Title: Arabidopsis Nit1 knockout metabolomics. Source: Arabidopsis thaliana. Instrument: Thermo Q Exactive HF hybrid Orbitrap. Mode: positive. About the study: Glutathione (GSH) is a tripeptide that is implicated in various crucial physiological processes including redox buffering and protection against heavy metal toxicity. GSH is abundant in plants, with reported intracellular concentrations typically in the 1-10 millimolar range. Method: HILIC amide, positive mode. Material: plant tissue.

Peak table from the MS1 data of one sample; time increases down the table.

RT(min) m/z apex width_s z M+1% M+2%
2.03 147.117 2.9e6 5 1 10 -
2.03 409.184 2.1e6 5 1 22 -
2.03 167.107 1.9e6 5 1 11 -
2.03 121.101 1.7e6 2 - - -
2.05 88.076 4.0e6 54 1 6 -
2.05 123.081 2.1e6 6 - - -
2.05 105.070 1.3e6 5 - - -
2.05 285.097 3.6e6 4 1 15 -
2.05 107.086 3.6e6 5 - - -
2.05 180.087 2.3e6 5 - - -
2.05 135.081 2.2e6 5 1 10 -
2.06 432.260 1.7e6 7 - - -
2.06 121.101 1.5e6 2 1 15 -
2.07 137.096 1.1e7 5 1 10 -
2.07 409.163 3.6e6 5 1 21 -
2.07 149.133 2.6e6 5 - - -
2.07 280.139 1.8e6 5 1 14 -
2.07 393.189 1.8e6 4 - - -
2.07 310.132 1.5e6 6 1 14 -
2.08 136.062 4.3e6 3 - - -
2.08 86.060 3.7e6 2 - - -
2.09 100.076 8.1e6 23 - - -
2.09 155.154 2.4e6 3 - - -
2.09 416.265 1.8e6 5 1 21 -
2.11 86.060 8.7e6 3 1 5 -
2.11 146.081 7.7e6 4 1 7 -
2.11 195.062 2.7e6 3 - - -
2.11 103.956 1.6e6 10 - - -
2.11 74.523 1.6e6 4 - - -
2.11 241.107 1.4e6 3 1 15 -
2.11 366.213 5.9e6 6 1 19 -
2.11 319.150 5.2e6 4 1 11 -
2.11 197.117 3.2e6 4 - - -
2.11 376.197 3.1e6 4 1 21 -
2.11 143.000 2.1e6 5 - - -
2.11 438.094 1.9e6 3 1 14 12
2.11 187.133 1.8e6 5 1 10 -
2.11 533.242 1.6e6 4 1 30 -
2.11 250.094 1.5e6 4 - - -
2.11 335.161 1.4e6 9 1 33 -
2.11 182.081 1.4e6 5 - - -
2.11 169.123 1.3e6 5 - - -
2.14 268.140 1.3e6 4 - - -
2.15 336.202 2.5e6 4 1 15 -
2.16 431.393 4.3e6 6 1 25 4
2.16 175.148 2.1e6 6 1 16 -
2.16 139.112 1.3e6 5 - - -
2.17 173.071 8.4e6 5 - - -
2.19 380.182 1.5e6 6 - - -
2.20 288.145 6.0e6 5 1 14 -
2.20 345.145 2.5e6 6 1 20 -
2.20 418.208 4.1e6 5 1 21 -
2.20 207.102 2.6e6 5 1 11 -
2.20 239.128 2.4e6 5 1 14 -
2.20 91.054 1.6e6 6 - - -
2.20 363.156 1.4e6 5 1 23 -
2.21 192.087 1.4e6 5 - - -
2.21 528.281 1.3e6 10 1 35 -
2.23 225.149 9.8e6 5 1 13 -
2.23 223.133 6.4e6 5 1 14 -
2.23 170.118 6.4e6 31 - - -
2.23 188.128 3.3e6 27 - - -
2.23 184.061 2.9e6 10 - - -
2.23 385.186 1.7e6 5 1 19 -
2.23 269.102 1.6e6 5 1 15 -
2.23 205.123 1.4e6 5 1 18 -
2.23 402.213 1.4e6 5 1 21 -
2.23 92.037 1.3e6 3 - - -
2.23 183.065 1.3e6 7 - - -
2.23 243.098 2.6e6 4 1 11 -
2.23 227.128 1.9e6 6 1 13 -
2.23 362.145 1.5e6 6 - - -
2.26 403.362 4.4e6 6 1 28 -
2.26 283.120 2.5e6 8 - - -
2.26 121.068 2.0e6 5 1 9 -
2.28 130.159 6.7e6 6 1 11 -
2.28 176.071 5.6e6 6 1 10 -
2.28 189.040 2.8e6 33 - - -
2.28 156.066 2.5e6 4 - - -
2.28 174.076 2.3e6 6 1 7 -
2.28 282.155 2.1e6 8 1 12 -
2.28 189.076 1.6e6 3 - - -
2.28 116.144 1.4e6 3 - - -
2.30 368.084 4.5e6 5 1 13 8
2.30 266.160 3.2e6 5 1 12 -
2.30 145.050 1.8e6 6 - - -
2.30 186.076 1.8e6 7 1 11 -
2.30 207.179 1.5e6 2 - - -
2.30 782.570 1.4e6 17 1 48 -
2.30 159.095 1.7e6 3 - - -
2.33 388.201 5.3e6 5 1 19 -
2.33 170.081 2.0e6 4 - - -
2.33 179.038 1.8e6 4 - - -
2.33 192.087 1.3e6 5 - - -
2.34 375.330 6.0e6 4 1 20 -
2.34 298.186 3.8e6 6 - - -
2.34 346.077 2.6e6 12 1 14 -
2.34 322.186 2.0e6 7 - - -
2.34 281.160 1.7e6 6 1 11 -
2.34 119.107 1.6e6 5 - - -
